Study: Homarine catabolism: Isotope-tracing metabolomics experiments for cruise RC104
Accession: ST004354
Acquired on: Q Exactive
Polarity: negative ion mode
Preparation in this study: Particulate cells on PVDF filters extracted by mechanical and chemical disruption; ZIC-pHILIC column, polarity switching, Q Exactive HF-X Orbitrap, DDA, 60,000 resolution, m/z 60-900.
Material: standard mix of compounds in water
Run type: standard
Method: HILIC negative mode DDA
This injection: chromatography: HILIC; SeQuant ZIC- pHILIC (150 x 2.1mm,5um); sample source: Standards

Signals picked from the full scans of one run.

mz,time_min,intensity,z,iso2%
346.8712,13.39,1.3e4,-,-
172.9694,13.39,1.2e4,-,-
166.9565,13.39,1.0e4,-,-
208.9492,13.41,4.4e4,-,-
71.0125,13.41,3.7e4,-,-
256.8903,13.41,2.8e4,-,-
103.0024,13.41,2.3e4,-,-
66.0085,13.41,1.7e4,-,-
125.8989,13.41,1.1e4,-,-
90.9322,13.43,2.2e4,-,-
211.9104,13.43,1.7e4,-,-
263.9000,13.43,1.2e4,-,-
253.9023,13.45,3.9e4,-,-
152.0392,13.45,1.9e4,-,-
164.0456,13.45,1.3e4,-,-
132.0192,13.45,1.3e4,-,-
246.9295,13.45,1.1e4,-,-
89.0231,13.47,4.5e4,-,-
265.9097,13.47,2.3e4,-,-
274.9090,13.49,2.3e4,-,-
212.9735,13.49,1.1e4,-,-
172.9933,13.51,2.3e4,-,-
160.0507,13.51,2.1e4,-,-
61.0020,13.51,1.3e4,-,-
117.0193,13.51,1.2e4,-,-
156.0557,13.51,1.1e4,-,-
134.0348,13.53,5.7e4,-,-
121.0507,13.53,5.4e4,-,-
131.0351,13.53,5.1e4,-,-
423.0297,13.53,4.2e4,-,-
121.0396,13.53,3.2e4,-,-
186.0777,13.53,3.0e4,-,-
146.0713,13.53,2.7e4,-,-
198.0780,13.53,2.0e4,-,-
65.9972,13.53,1.9e4,-,-
165.0772,13.53,1.9e4,-,-
174.0663,13.53,1.8e4,-,-
280.9917,13.53,1.7e4,-,-
89.0132,13.53,1.4e4,-,-
127.0501,13.53,1.2e4,-,-
143.0703,13.53,1.0e4,-,-
93.0081,13.56,2.1e4,-,-
212.1231,13.56,1.6e4,-,-
212.0252,13.56,1.5e4,-,-
107.0367,13.56,1.3e4,-,-
194.9754,13.56,1.2e4,-,-
206.9367,13.56,1.2e4,-,-
119.0602,13.56,1.1e4,-,-
463.0097,13.58,3.0e4,-,-
189.0774,13.58,2.8e4,-,-
161.0459,13.58,1.7e4,-,-
216.0884,13.58,1.6e4,-,-
173.0460,13.58,1.6e4,-,-
133.0030,13.58,1.1e4,-,-
121.0283,13.60,3.1e4,-,-
239.9491,13.61,1.3e4,-,-
95.0602,13.61,1.2e4,-,-
270.0656,13.61,1.1e4,-,-
94.9629,13.64,4.7e4,-,-
212.0169,13.64,3.4e4,-,-
241.8947,13.64,1.7e4,-,-
110.0235,13.64,1.2e4,-,-
166.9517,13.64,1.2e4,-,-
190.9512,13.64,1.2e4,-,-
246.9122,13.64,1.2e4,-,-
194.9051,13.66,1.1e4,-,-
95.9748,13.68,1.6e4,-,-
300.9238,13.68,1.1e4,-,-
233.9059,13.70,1.6e4,-,-
171.0667,13.72,6.4e4,-,-
133.0508,13.72,5.9e4,-,-
124.0504,13.72,5.7e4,-,-
214.9331,13.72,4.6e4,-,-
139.0502,13.72,2.3e4,-,-
166.0613,13.72,1.9e4,-,-
135.0665,13.72,1.8e4,-,-
190.0726,13.72,1.8e4,-,-
275.8910,13.72,1.8e4,-,-
119.0238,13.72,1.7e4,-,-
119.0602,13.72,1.6e4,-,-
89.0132,13.72,1.5e4,-,-
228.0883,13.72,1.2e4,-,-
150.9370,13.72,1.1e4,-,-
227.2010,13.72,1.0e4,-,-
249.9116,13.75,1.2e4,-,-
272.9241,13.77,5.6e4,-,-
116.0242,13.77,2.0e4,-,-
123.0188,13.77,1.6e4,-,-
129.0545,13.77,1.6e4,-,-
61.0051,13.77,1.5e4,-,-
164.0820,13.77,1.2e4,-,-
116.0705,13.77,1.1e4,-,-
246.9295,13.77,1.1e4,-,-
212.8733,13.79,4.1e4,-,-
157.0107,13.79,1.2e4,-,-
142.9620,13.81,3.1e4,-,-
283.8798,13.81,2.8e4,-,-
212.0186,13.81,2.4e4,-,-
92.9661,13.81,1.7e4,-,-
425.0805,13.83,4.1e4,-,-
286.8878,13.83,1.6e4,-,-
340.9163,13.83,1.4e4,-,-
120.0191,13.83,1.2e4,-,-
212.0261,13.86,1.5e4,-,-
262.9117,13.86,1.4e4,-,-
275.9076,13.86,1.1e4,-,-
212.1311,13.88,3.5e4,-,-
78.9176,13.88,1.1e4,-,-
211.2798,13.90,3.9e4,-,-
229.9151,13.90,1.1e4,-,-
252.9139,13.92,1.7e4,-,-
296.8977,13.92,1.1e4,-,-
274.9445,13.92,1.1e4,-,-
222.9294,13.94,6.2e4,-,-
105.9346,13.94,4.0e4,-,-
125.8990,13.94,1.4e4,-,-
194.9693,13.94,1.1e4,-,-
100.9448,13.94,1.0e4,-,-
150.0662,13.96,5.9e4,-,-
144.0556,13.96,2.8e4,-,-
133.0396,13.96,2.3e4,-,-
271.1047,13.96,1.5e4,-,-
135.0300,13.96,1.4e4,-,-
174.0664,13.96,1.3e4,-,-
261.9130,13.96,1.2e4,-,-
358.8916,13.96,1.2e4,-,-
172.9162,13.96,1.1e4,-,-
156.0557,13.96,1.1e4,-,-
311.0846,13.99,2.4e4,-,-
61.0019,13.99,1.2e4,-,-
289.9586,13.99,1.1e4,-,-
290.1186,14.01,2.5e4,-,-
121.0282,14.01,2.5e4,-,-
245.9135,14.01,2.4e4,-,-
141.9653,14.01,2.2e4,-,-
136.9783,14.01,1.0e4,-,-
61.0026,14.04,1.2e4,-,-
61.9904,14.04,1.1e4,-,-
224.9271,14.04,1.1e4,-,-
275.4092,14.06,1.3e4,-,-
96.9835,14.06,1.2e4,-,-
154.9588,14.06,1.2e4,-,-
146.9649,14.08,1.9e4,-,-
92.9743,14.08,1.2e4,-,-
125.8985,14.08,1.0e4,-,-
211.9129,14.10,2.3e4,-,-
326.8750,14.10,2.0e4,-,-
290.9222,14.10,1.3e4,-,-
315.8829,14.10,1.1e4,-,-
212.2371,14.12,3.4e4,-,-
241.9229,14.12,1.6e4,-,-
121.0282,14.14,2.6e4,-,-
271.9004,14.14,1.8e4,-,-
246.9294,14.14,1.7e4,-,-
134.9600,14.14,1.7e4,-,-
88.0027,14.14,1.5e4,-,-
232.9238,14.17,2.1e4,-,-
322.9182,14.17,1.9e4,-,-
324.8825,14.17,1.3e4,-,-
160.9484,14.17,1.2e4,-,-
314.8809,14.19,2.9e4,-,-
61.9980,14.19,2.6e4,-,-
203.9283,14.19,2.3e4,-,-
220.9160,14.19,2.1e4,-,-
356.8939,14.19,1.9e4,-,-
254.9127,14.19,1.6e4,-,-
337.8721,14.19,1.3e4,-,-
334.8642,14.19,1.2e4,-,-
172.9570,14.19,1.2e4,-,-
149.0081,14.22,5.3e4,-,-
214.9331,14.24,5.0e4,-,-
273.9250,14.24,1.9e4,-,-
254.9011,14.24,1.3e4,-,-
312.8752,14.24,1.3e4,-,-
116.0704,14.24,1.0e4,-,-
164.9384,14.26,3.8e4,-,-
304.8862,14.26,1.7e4,-,-
240.9459,14.26,1.2e4,-,-
125.8991,14.26,1.1e4,-,-
61.1152,14.28,2.3e4,-,-
166.9566,14.28,1.4e4,-,-
190.9513,14.28,1.2e4,-,-
288.8981,14.28,1.2e4,-,-
189.9543,14.28,1.2e4,-,-
239.9491,14.28,1.1e4,-,-
152.9538,14.28,1.1e4,-,-
256.9109,14.28,1.1e4,-,-
296.8857,14.28,1.1e4,-,-
250.8937,14.28,1.0e4,-,-
134.9847,14.28,1.0e4,-,-
131.0351,14.30,5.6e4,-,-
280.9053,14.30,3.4e4,-,-
66.0084,14.30,2.2e4,-,-
164.0456,14.30,1.5e4,-,-
229.9151,14.30,1.4e4,-,-
211.0665,14.30,1.2e4,-,-
227.2010,14.30,1.2e4,-,-
266.9088,14.30,1.1e4,-,-
96.9761,14.32,3.8e4,-,-
295.8870,14.32,1.5e4,-,-
